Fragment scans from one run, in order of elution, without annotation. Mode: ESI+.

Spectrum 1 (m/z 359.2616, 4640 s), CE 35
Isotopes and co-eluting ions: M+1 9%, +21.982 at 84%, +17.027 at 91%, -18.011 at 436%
251.2325 [26]
318.3755 [4]
338.2923 [4]
341.3232 [100]

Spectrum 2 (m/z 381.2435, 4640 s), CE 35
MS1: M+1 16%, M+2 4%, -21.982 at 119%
335.0807 [7]
339.9660 [8]
363.2551 [100]
364.3039 [6]

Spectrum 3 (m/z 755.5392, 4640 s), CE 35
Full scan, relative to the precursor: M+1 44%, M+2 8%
439.3358 [58]
461.2750 [73]
623.2032 [45]
677.2653 [39]
693.9102 [54]
697.1768 [35]
709.1304 [86]
737.6275 [100]
738.3043 [85]
746.5712 [42]

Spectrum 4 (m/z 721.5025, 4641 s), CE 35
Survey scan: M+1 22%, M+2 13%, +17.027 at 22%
217.2013 [11]
361.0591 [10]
437.0646 [9]
503.4612 [13]
606.1494 [9]
625.5883 [13]
662.1589 [12]
680.3290 [18]
703.5653 [100]
704.6783 [9]

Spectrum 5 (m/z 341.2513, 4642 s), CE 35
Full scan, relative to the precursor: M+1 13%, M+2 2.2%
323.2704 [100]

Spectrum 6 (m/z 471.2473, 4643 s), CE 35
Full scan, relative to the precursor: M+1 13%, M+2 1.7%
176.8950 [11]
217.9751 [34]
384.1637 [6]
430.1930 [100]
447.3144 [10]
448.0606 [11]

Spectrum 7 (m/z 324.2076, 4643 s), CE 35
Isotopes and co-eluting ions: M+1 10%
268.1634 [100]

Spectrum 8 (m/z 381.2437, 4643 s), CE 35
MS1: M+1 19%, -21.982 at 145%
297.2474 [4]
340.1053 [6]
363.2161 [100]

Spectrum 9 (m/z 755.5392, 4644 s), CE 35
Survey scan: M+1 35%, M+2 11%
513.0383 [100]
558.6087 [98]
600.5708 [60]
693.4877 [59]
711.5822 [55]
714.6064 [88]
723.6888 [47]
731.9365 [51]
737.7684 [80]
745.6140 [55]

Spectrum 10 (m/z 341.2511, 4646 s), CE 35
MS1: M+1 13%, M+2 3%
247.2937 [6]
323.2725 [100]

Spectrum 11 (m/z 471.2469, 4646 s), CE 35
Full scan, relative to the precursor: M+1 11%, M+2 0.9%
176.7834 [5]
217.8939 [52]
384.2740 [8]
430.1739 [100]
446.8993 [9]
447.7963 [17]

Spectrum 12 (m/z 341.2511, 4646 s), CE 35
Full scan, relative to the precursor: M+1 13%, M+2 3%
325.3849 [100]

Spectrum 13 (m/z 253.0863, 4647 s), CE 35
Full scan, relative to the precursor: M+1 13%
122.9526 [5]
129.0536 [12]
151.0038 [100]
176.9643 [5]
185.1924 [5]
197.0773 [4]
217.2307 [12]
225.0261 [9]
235.1224 [27]
238.1102 [17]

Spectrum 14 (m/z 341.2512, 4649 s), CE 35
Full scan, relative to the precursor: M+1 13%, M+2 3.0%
135.0516 [5]
247.2637 [6]
323.3738 [100]

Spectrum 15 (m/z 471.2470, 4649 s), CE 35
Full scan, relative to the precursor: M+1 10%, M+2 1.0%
176.9605 [5]
217.9878 [41]
384.2221 [5]
424.8583 [8]
430.0694 [100]
447.0652 [9]
447.9163 [21]
453.5064 [13]

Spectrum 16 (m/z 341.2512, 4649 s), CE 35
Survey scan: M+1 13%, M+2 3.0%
314.3831 [6]
325.2830 [100]

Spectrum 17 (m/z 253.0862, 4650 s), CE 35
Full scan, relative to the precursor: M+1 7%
128.9996 [13]
150.9306 [100]
154.9464 [7]
174.8657 [6]
197.0816 [5]
217.2631 [5]
225.1902 [19]
231.9768 [6]
235.1611 [24]
238.1532 [20]

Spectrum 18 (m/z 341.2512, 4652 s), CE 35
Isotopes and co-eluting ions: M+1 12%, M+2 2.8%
307.3243 [4]
324.3478 [14]
325.3132 [100]

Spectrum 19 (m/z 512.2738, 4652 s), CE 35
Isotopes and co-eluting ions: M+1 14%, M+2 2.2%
227.1086 [24]
332.8262 [22]
371.2186 [39]
389.2034 [30]
396.4590 [30]
424.2607 [22]
465.9540 [28]
481.3936 [51]
493.9696 [100]
494.7831 [36]

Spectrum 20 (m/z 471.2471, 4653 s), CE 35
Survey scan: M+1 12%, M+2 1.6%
176.9022 [8]
217.9714 [25]
218.9467 [18]
298.8730 [12]
386.8070 [18]
416.3655 [13]
430.2007 [48]
431.0555 [100]
447.4745 [9]
454.2109 [24]

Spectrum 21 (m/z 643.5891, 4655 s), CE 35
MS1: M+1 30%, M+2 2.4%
392.4042 [11]
471.5668 [18]
492.1111 [26]
525.5679 [14]
528.1290 [24]
561.9947 [63]
622.7088 [8]
624.5521 [24]
625.6587 [100]
626.3901 [49]

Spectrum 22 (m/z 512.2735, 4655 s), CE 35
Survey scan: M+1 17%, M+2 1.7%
325.3238 [33]
332.4127 [29]
393.3972 [32]
414.3738 [27]
449.1293 [51]
458.3976 [23]
466.1013 [22]
493.5258 [40]
494.4789 [100]
503.5710 [82]

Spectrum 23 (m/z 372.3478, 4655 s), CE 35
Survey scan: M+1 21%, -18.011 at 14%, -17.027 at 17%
283.2944 [100]
354.2963 [10]
363.1622 [4]

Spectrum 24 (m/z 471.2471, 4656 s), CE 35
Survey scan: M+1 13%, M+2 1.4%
194.9107 [11]
218.0114 [60]
219.0710 [26]
314.0721 [15]
423.2138 [18]
430.9226 [100]
435.8106 [14]
453.5151 [14]
454.3372 [36]
455.3554 [24]

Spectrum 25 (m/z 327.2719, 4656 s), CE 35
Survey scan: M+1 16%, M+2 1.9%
214.1472 [4]
249.2384 [5]
250.2643 [6]
309.2525 [22]
310.2243 [100]
311.2525 [5]

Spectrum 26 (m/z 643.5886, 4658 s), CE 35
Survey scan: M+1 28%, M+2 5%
398.3358 [20]
527.2445 [22]
529.6940 [18]
595.7569 [15]
600.8771 [22]
612.8757 [23]
614.1677 [61]
625.4944 [100]
634.0140 [20]
635.1830 [16]

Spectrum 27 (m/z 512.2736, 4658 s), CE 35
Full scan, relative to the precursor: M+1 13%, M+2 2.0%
357.2374 [21]
400.0347 [22]
454.7366 [28]
466.0245 [29]
472.7549 [39]
476.3674 [38]
477.5173 [36]
493.7910 [100]
494.5699 [87]
507.4469 [40]

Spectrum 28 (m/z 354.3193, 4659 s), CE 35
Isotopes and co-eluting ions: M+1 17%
295.2306 [8]
313.2189 [100]
331.0559 [46]
336.4044 [14]

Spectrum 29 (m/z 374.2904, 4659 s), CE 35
156.9231 [27]
190.1558 [20]
195.0640 [20]
276.6915 [53]
300.9283 [27]
320.3776 [23]
327.2173 [31]
332.0442 [24]
341.3713 [74]
358.6901 [100]

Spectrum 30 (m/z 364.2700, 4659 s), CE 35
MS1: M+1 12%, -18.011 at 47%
261.8163 [21]
264.9783 [17]
265.8131 [41]
290.0738 [21]
306.1911 [19]
323.1484 [44]
332.9193 [25]
346.2818 [100]
355.2491 [72]
356.1397 [26]

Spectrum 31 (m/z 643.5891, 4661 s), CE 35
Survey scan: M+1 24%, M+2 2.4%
227.2640 [38]
432.8216 [33]
435.1685 [29]
454.4603 [44]
555.5280 [33]
587.8300 [23]
601.9250 [21]
612.3766 [23]
625.7254 [100]
634.4918 [39]

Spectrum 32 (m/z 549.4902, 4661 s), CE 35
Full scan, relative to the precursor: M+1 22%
239.1110 [38]
371.3043 [18]
379.1516 [10]
397.3872 [13]
419.2479 [10]
465.5184 [14]
477.2039 [10]
504.5424 [31]
531.3658 [100]
544.7737 [13]

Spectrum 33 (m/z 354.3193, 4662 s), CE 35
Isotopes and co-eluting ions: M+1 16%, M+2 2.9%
295.2999 [6]
313.2738 [100]
326.3723 [29]
331.0194 [48]
336.2094 [14]

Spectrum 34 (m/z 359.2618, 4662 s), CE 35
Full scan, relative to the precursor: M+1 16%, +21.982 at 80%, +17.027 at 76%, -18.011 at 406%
120.9132 [18]
199.1506 [18]
233.2834 [14]
251.2942 [100]
269.2331 [14]
283.3514 [17]
295.0041 [19]
323.3054 [26]
346.7541 [18]
350.1377 [26]

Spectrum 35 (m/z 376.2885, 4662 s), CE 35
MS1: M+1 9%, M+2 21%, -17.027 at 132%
123.1133 [16]
132.8940 [16]
276.1406 [16]
305.3338 [14]
327.2700 [16]
331.2304 [19]
357.6680 [27]
358.3869 [100]
359.1607 [51]
364.1879 [24]

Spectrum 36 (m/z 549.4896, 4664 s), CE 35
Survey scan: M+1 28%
239.1432 [22]
255.0101 [17]
284.1169 [17]
324.4006 [17]
501.1002 [17]
504.9551 [16]
514.4880 [16]
529.2126 [17]
531.3508 [100]
532.2236 [32]

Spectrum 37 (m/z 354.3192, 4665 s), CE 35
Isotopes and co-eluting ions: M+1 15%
295.2656 [7]
313.2811 [100]
326.4070 [37]
331.1193 [61]
336.3648 [19]

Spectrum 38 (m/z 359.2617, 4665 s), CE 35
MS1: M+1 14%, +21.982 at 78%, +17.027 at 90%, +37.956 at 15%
251.2219 [13]
265.2939 [8]
323.2475 [4]
341.4125 [100]

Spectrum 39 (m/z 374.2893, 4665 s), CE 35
291.0847 [36]
298.2482 [38]
327.2590 [22]
334.7136 [70]
341.2253 [60]
352.0203 [21]
354.8765 [20]
358.4116 [100]
359.1219 [96]
366.6948 [41]

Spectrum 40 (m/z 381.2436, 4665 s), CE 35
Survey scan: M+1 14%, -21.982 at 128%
339.9330 [11]
363.3548 [100]

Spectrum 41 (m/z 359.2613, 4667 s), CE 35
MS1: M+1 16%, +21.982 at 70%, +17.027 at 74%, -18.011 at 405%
247.1409 [5]
251.2448 [20]
340.6608 [80]
341.4030 [100]

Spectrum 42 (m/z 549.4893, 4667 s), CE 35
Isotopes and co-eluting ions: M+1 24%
174.9316 [19]
237.1888 [32]
298.3172 [18]
311.2856 [18]
314.7810 [16]
503.2801 [16]
525.3464 [17]
530.6865 [49]
531.4012 [100]
532.3095 [27]

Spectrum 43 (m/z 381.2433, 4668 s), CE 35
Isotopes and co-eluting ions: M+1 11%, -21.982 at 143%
339.7574 [9]
363.2619 [100]

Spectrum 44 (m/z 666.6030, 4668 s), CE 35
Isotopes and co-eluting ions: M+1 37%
481.1141 [27]
557.9805 [22]
566.3305 [28]
575.9639 [31]
581.6068 [52]
623.0569 [19]
629.9335 [18]
647.5534 [31]
648.2474 [34]
656.4773 [100]

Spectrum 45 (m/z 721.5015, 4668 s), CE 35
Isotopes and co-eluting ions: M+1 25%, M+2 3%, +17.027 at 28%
333.7206 [30]
441.0198 [39]
597.4653 [32]
603.6370 [29]
607.4828 [80]
675.2258 [68]
677.6677 [32]
703.3923 [100]
704.3979 [34]
712.2791 [40]

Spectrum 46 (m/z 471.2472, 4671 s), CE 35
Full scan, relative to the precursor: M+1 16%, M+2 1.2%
176.9461 [9]
217.9307 [43]
430.0497 [100]
447.4027 [14]
448.0453 [17]
453.4792 [6]

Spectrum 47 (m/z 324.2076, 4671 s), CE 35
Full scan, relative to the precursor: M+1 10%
268.1404 [100]

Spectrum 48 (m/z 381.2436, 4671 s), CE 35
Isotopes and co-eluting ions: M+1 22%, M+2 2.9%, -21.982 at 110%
323.3552 [5]
340.0370 [8]
363.3740 [100]
371.8049 [5]

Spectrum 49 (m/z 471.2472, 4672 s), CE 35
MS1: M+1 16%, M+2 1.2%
177.0510 [7]
217.8990 [30]
218.8041 [17]
276.1558 [7]
385.2472 [11]
409.4184 [16]
430.8391 [100]
449.1631 [11]
454.5380 [17]
463.7461 [13]

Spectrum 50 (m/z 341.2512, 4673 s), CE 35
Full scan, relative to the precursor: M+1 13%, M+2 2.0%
135.0517 [4]
247.2919 [6]
323.2841 [100]

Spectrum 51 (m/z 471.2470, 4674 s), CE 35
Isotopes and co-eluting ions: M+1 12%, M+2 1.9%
177.0214 [8]
217.9626 [59]
384.3427 [6]
430.0713 [100]
447.1096 [4]
447.8114 [23]
452.3954 [7]
453.4172 [8]

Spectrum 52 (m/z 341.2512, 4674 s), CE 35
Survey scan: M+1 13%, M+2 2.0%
307.3445 [4]
325.2993 [100]

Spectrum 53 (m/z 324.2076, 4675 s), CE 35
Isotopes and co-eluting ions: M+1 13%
268.1513 [100]

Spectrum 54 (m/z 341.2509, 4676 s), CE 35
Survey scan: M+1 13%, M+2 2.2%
247.3029 [6]
323.3357 [100]

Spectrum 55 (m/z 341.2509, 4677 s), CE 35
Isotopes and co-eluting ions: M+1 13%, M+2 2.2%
325.3063 [100]

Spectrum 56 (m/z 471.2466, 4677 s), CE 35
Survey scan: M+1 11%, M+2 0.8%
176.8920 [8]
217.8352 [70]
424.9544 [8]
430.1174 [100]
447.4249 [21]
448.2873 [5]
453.5309 [10]
456.3699 [5]
462.1642 [7]

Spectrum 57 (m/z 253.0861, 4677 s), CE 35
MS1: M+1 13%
128.8954 [7]
132.9302 [5]
150.9635 [100]
167.1249 [4]
195.0719 [7]
197.0741 [7]
217.1761 [7]
225.1760 [15]
235.2367 [34]
238.1365 [16]

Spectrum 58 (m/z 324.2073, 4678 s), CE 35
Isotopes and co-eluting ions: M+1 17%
212.1242 [4]
268.2171 [100]

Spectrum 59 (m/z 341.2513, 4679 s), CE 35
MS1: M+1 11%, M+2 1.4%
325.3072 [100]

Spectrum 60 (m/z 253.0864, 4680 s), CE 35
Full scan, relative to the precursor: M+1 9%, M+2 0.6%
109.0888 [5]
129.0031 [12]
141.0590 [6]
151.0213 [100]
169.0488 [4]
195.0535 [7]
197.1056 [6]
225.1937 [15]
235.2289 [31]
238.0857 [18]

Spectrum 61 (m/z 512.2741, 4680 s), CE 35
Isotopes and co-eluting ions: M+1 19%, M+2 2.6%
259.2256 [44]
328.0225 [42]
466.1606 [70]
468.3422 [75]
493.4261 [68]
494.5043 [84]
495.3395 [74]
497.4868 [50]
499.7615 [42]
503.1024 [100]

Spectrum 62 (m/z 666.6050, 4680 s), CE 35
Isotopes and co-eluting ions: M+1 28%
291.2120 [52]
293.1785 [25]
436.1572 [33]
471.8087 [28]
538.3589 [22]
578.6915 [38]
608.2226 [34]
613.3911 [77]
631.5320 [38]
648.6685 [100]

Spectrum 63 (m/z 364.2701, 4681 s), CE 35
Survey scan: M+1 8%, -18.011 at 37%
153.0572 [7]
314.8460 [15]
317.3251 [8]
320.7133 [19]
323.0626 [11]
346.3406 [100]
347.1438 [10]
354.6922 [16]
355.3997 [58]
356.0272 [13]

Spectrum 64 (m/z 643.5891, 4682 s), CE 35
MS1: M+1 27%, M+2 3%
227.2262 [14]
371.0760 [13]
479.4821 [12]
511.1783 [21]
529.4077 [19]
559.4261 [17]
563.1733 [18]
585.8543 [16]
601.2805 [12]
625.1417 [100]

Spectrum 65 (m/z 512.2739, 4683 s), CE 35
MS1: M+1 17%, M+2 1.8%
356.4020 [29]
362.9663 [36]
371.4248 [27]
454.0235 [33]
456.7181 [33]
466.1823 [29]
475.5260 [29]
488.5876 [44]
491.5531 [29]
495.5212 [100]

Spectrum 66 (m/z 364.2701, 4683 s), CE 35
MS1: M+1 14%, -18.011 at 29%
177.0374 [9]
304.1520 [17]
308.1441 [7]
318.2970 [9]
319.8052 [7]
323.0441 [22]
336.3165 [9]
346.2754 [100]
347.2627 [19]
355.2368 [10]

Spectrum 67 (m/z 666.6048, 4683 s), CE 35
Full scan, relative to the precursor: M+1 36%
450.8135 [51]
606.3346 [38]
626.2226 [32]
630.6266 [100]
635.9141 [41]
647.3235 [51]
648.7469 [35]
649.4880 [38]

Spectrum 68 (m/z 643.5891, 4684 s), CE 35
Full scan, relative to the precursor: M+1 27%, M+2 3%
411.4350 [29]
446.8395 [41]
562.2668 [29]
564.0687 [33]
577.4791 [35]
597.9406 [35]
609.3747 [42]
626.1698 [100]
627.1236 [41]
635.4423 [25]

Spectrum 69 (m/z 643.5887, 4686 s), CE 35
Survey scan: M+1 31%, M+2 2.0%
208.9174 [31]
495.2684 [29]
562.0257 [28]
571.2847 [46]
597.4986 [100]
598.9477 [31]
600.2827 [27]
607.4306 [62]
613.2228 [49]
614.7116 [51]

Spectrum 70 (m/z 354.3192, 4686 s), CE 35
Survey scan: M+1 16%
295.2391 [6]
313.2896 [100]
331.1544 [46]
336.2591 [18]

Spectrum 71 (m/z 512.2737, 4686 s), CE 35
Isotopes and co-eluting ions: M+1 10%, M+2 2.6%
386.1190 [36]
391.1029 [22]
427.3352 [18]
442.4940 [31]
452.4625 [37]
463.3116 [17]
490.9791 [59]
493.7443 [100]
494.4777 [57]
502.6511 [23]

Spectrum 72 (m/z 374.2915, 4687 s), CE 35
306.0523 [14]
312.9970 [26]
327.1887 [32]
335.1061 [19]
341.3171 [52]
352.9427 [16]
356.7843 [14]
358.2109 [100]
358.9073 [69]
361.2320 [21]

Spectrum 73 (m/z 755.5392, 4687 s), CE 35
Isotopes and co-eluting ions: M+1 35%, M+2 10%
425.3259 [48]
526.4792 [43]
575.6927 [64]
614.8340 [45]
620.4583 [37]
683.2654 [64]
730.3143 [59]
732.7551 [54]
737.4345 [100]
746.0557 [40]

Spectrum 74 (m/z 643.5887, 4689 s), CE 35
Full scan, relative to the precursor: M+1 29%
307.0937 [29]
478.4937 [23]
503.4416 [21]
542.5923 [25]
561.9966 [21]
583.3315 [33]
602.2194 [28]
603.2209 [35]
620.6049 [25]
625.5576 [100]

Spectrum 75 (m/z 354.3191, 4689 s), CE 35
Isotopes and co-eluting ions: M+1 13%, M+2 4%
295.2295 [7]
312.7183 [6]
313.3468 [100]
326.3459 [37]
331.0685 [57]
336.2875 [9]

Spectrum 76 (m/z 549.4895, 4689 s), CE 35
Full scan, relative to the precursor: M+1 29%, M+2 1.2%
239.1146 [51]
310.3421 [23]
313.3818 [40]
403.7136 [29]
477.3607 [23]
506.8226 [32]
508.0447 [24]
531.2126 [100]
532.3733 [23]
534.0799 [51]

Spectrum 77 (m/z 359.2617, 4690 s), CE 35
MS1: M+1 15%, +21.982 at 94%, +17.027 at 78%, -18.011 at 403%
251.2078 [17]
265.2308 [5]
314.7885 [5]
341.2963 [100]

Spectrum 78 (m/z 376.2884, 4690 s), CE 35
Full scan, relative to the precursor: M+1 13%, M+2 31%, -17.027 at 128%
292.3520 [23]
304.2675 [19]
327.3383 [37]
340.7780 [32]
341.3835 [100]
354.7255 [22]
357.7495 [32]
359.2720 [17]
365.0316 [40]
366.7672 [39]

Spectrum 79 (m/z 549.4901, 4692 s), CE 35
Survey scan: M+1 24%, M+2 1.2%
279.1833 [10]
311.3799 [23]
313.2209 [25]
333.3263 [14]
395.8899 [10]
489.4216 [19]
491.8669 [15]
503.2403 [22]
531.0923 [100]
531.9124 [44]

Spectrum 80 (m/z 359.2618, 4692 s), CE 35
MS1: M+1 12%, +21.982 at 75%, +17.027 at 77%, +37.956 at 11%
251.2471 [14]
323.3819 [6]
340.4229 [30]
341.2744 [100]

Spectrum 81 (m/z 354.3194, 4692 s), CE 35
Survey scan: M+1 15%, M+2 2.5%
295.1133 [6]
313.2047 [100]
331.1216 [47]
336.3242 [14]

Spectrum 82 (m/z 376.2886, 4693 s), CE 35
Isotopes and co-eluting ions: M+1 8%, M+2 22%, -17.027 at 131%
127.9627 [15]
271.3234 [12]
272.3217 [17]
327.2238 [44]
330.2071 [18]
341.2560 [60]
348.3204 [24]
357.4279 [14]
358.3432 [100]
359.3062 [30]

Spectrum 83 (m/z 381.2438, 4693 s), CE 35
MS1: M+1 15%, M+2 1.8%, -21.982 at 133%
340.0083 [6]
360.1853 [4]
362.7593 [9]
363.3748 [100]

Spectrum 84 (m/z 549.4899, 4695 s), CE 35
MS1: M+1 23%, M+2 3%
197.1661 [23]
237.2731 [43]
309.2737 [30]
313.3743 [51]
368.7203 [40]
461.1146 [22]
491.7697 [59]
497.7507 [25]
504.5535 [27]
531.1810 [100]

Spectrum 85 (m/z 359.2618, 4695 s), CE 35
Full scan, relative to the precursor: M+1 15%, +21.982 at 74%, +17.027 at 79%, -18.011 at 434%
251.2958 [13]
265.2319 [4]
317.8893 [6]
323.3082 [5]
341.3523 [100]

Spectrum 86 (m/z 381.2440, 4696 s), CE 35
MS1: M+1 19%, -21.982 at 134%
340.1181 [6]
363.2173 [100]

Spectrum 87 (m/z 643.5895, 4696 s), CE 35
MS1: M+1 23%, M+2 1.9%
459.5324 [18]
493.3409 [33]
523.3576 [18]
556.3627 [24]
560.0051 [21]
580.2944 [55]
598.2424 [16]
599.6124 [26]
626.4478 [100]
627.3815 [38]

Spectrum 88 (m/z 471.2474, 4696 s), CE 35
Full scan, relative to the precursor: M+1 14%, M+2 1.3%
176.9589 [11]
218.0261 [30]
218.9440 [9]
220.9150 [10]
248.1378 [15]
368.0472 [10]
425.8699 [13]
430.2810 [44]
431.1916 [100]
455.1466 [16]

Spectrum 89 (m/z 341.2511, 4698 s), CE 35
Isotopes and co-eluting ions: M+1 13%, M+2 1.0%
135.0259 [4]
247.2523 [5]
323.3860 [100]

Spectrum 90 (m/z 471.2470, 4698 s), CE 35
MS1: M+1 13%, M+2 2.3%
176.9071 [10]
217.9941 [57]
384.3655 [5]
430.1414 [100]
447.6540 [20]
452.3432 [9]
453.4460 [5]

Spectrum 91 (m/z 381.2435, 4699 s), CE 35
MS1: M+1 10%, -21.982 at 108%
335.2401 [7]
339.9716 [9]
362.7198 [14]
363.3224 [100]
372.0827 [5]

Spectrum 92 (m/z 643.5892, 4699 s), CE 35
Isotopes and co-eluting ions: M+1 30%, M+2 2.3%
250.1473 [31]
336.0170 [27]
441.2740 [31]
454.3921 [26]
498.4889 [39]
587.4584 [26]
603.4488 [33]
625.4916 [36]
626.4638 [86]
627.4418 [100]

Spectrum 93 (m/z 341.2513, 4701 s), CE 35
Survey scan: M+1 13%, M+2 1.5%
135.0094 [5]
247.2304 [5]
305.2732 [4]
323.2904 [100]

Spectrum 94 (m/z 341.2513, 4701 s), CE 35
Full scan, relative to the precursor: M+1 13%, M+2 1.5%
325.2960 [100]

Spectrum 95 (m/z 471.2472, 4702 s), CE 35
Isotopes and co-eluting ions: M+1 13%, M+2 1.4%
176.9714 [6]
218.0051 [58]
384.2989 [9]
430.1935 [100]
447.5232 [17]
448.2106 [8]
453.1836 [5]

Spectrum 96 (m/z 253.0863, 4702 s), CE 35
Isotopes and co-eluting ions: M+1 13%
133.0619 [5]
151.0154 [100]
157.1242 [6]
195.0402 [6]
197.0848 [10]
217.2587 [9]
225.0639 [17]
235.2357 [36]
238.1031 [17]

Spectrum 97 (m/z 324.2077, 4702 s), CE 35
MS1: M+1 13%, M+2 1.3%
268.1383 [100]

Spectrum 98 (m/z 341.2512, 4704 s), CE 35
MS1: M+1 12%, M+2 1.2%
135.0203 [4]
247.1857 [6]
323.2477 [100]

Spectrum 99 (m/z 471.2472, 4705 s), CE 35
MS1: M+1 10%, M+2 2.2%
176.9258 [10]
217.9488 [38]
220.0708 [7]
384.2824 [6]
398.0549 [7]
425.0583 [4]
430.0450 [100]
447.9339 [14]
452.4113 [4]
453.2942 [10]

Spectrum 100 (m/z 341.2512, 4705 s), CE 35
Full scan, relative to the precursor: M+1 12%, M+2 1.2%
307.3509 [5]
325.2955 [100]

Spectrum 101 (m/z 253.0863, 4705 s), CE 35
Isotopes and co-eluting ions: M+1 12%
128.9154 [14]
151.0431 [100]
167.0757 [5]
195.2174 [7]
197.0288 [9]
211.0832 [6]
217.2495 [11]
225.1323 [17]
235.1767 [48]
238.2132 [13]

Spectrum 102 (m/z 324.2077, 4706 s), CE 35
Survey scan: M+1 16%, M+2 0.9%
268.1142 [100]

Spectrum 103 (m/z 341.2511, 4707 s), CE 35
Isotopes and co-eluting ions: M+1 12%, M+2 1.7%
307.3496 [4]
325.2843 [100]

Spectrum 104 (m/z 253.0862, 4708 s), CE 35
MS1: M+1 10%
128.9557 [8]
150.9992 [100]
151.9691 [6]
185.0880 [6]
211.0417 [8]
212.2057 [7]
217.2313 [10]
225.1926 [25]
235.2109 [40]
238.1713 [14]

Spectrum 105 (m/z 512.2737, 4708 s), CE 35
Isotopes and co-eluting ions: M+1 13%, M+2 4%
294.2659 [23]
379.3862 [27]
405.0126 [27]
429.8881 [27]
466.3402 [100]
470.8079 [21]
493.1941 [29]
494.2458 [34]
497.1492 [23]
503.4248 [43]

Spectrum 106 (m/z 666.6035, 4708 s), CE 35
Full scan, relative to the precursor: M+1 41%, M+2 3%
313.0640 [45]
491.3909 [39]
572.2562 [61]
595.8211 [45]
617.6408 [73]
619.4036 [36]
620.1456 [51]
633.9896 [37]
648.3137 [100]
649.1595 [51]

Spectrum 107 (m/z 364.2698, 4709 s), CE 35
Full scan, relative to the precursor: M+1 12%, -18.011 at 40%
161.9210 [17]
185.2017 [15]
208.0026 [15]
237.0387 [18]
319.7609 [23]
323.1624 [70]
343.1332 [27]
346.2682 [100]
346.9760 [28]
355.3526 [63]

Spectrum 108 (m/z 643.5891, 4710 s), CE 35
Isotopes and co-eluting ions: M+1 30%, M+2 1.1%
335.7518 [13]
445.0900 [27]
459.1230 [15]
562.0082 [13]
601.7045 [19]
611.2642 [15]
615.8805 [26]
621.2302 [19]
622.3845 [25]
625.5120 [100]

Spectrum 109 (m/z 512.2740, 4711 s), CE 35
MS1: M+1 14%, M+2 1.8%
373.0601 [19]
382.9939 [22]
406.0154 [32]
413.4975 [37]
467.0569 [25]
476.3338 [27]
482.3742 [24]
484.3238 [36]
493.3227 [38]
494.4036 [100]

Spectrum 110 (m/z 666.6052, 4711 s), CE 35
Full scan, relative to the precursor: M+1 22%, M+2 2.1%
450.7538 [75]
526.8781 [65]
551.5097 [33]
594.2553 [33]
595.0439 [46]
598.2074 [100]
648.1014 [36]
649.2405 [86]
664.3438 [20]

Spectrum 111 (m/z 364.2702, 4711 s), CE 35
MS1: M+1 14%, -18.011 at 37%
148.8938 [15]
150.9710 [15]
194.0728 [20]
276.0580 [15]
283.0320 [25]
321.1456 [17]
322.3374 [18]
341.9658 [15]
346.2189 [100]
346.9707 [41]

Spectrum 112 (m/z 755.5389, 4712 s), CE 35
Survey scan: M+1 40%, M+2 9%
435.3935 [86]
477.4281 [53]
535.9757 [53]
658.3571 [53]
666.7474 [70]
682.3680 [57]
701.3334 [100]
719.5534 [48]
725.6260 [73]
746.1542 [70]

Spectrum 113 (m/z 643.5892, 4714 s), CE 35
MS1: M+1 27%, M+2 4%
411.3201 [45]
430.1412 [40]
437.2598 [32]
567.3634 [34]
598.0781 [86]
602.8740 [57]
619.9240 [63]
620.8755 [49]
625.8053 [100]
629.5689 [92]

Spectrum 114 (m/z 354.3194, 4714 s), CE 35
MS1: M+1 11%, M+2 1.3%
295.0438 [7]
313.1973 [100]
326.4027 [31]
331.1514 [53]
336.2787 [13]

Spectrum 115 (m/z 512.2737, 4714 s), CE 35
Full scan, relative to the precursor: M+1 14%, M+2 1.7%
199.0053 [43]
336.6619 [35]
421.4338 [25]
422.2789 [25]
452.8613 [25]
477.4744 [23]
484.4636 [51]
494.2509 [100]
495.5753 [37]
503.8268 [41]

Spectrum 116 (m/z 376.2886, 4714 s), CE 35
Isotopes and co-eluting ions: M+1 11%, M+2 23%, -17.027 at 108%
270.7269 [13]
276.2842 [14]
313.3120 [18]
327.3111 [32]
341.2434 [37]
353.0711 [12]
357.4320 [54]
358.3642 [100]
359.1551 [12]
366.9824 [16]

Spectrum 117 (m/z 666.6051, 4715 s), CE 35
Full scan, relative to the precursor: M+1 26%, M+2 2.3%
515.6020 [38]
614.8764 [38]
622.3814 [75]
625.2762 [32]
630.4628 [40]
634.9758 [82]
638.6705 [46]
648.1829 [100]
649.7577 [49]
651.6422 [65]

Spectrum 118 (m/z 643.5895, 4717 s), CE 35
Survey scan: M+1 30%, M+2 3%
512.4907 [38]
570.4456 [20]
583.5486 [38]
599.2355 [56]
602.2647 [25]
611.7610 [22]
625.3922 [100]
626.4988 [21]
633.8657 [31]
635.1621 [46]

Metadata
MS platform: LTQ-FT (Thermo Fisher Scientific)
This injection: blank or medium control
Title: LC-MS analysis of parsley
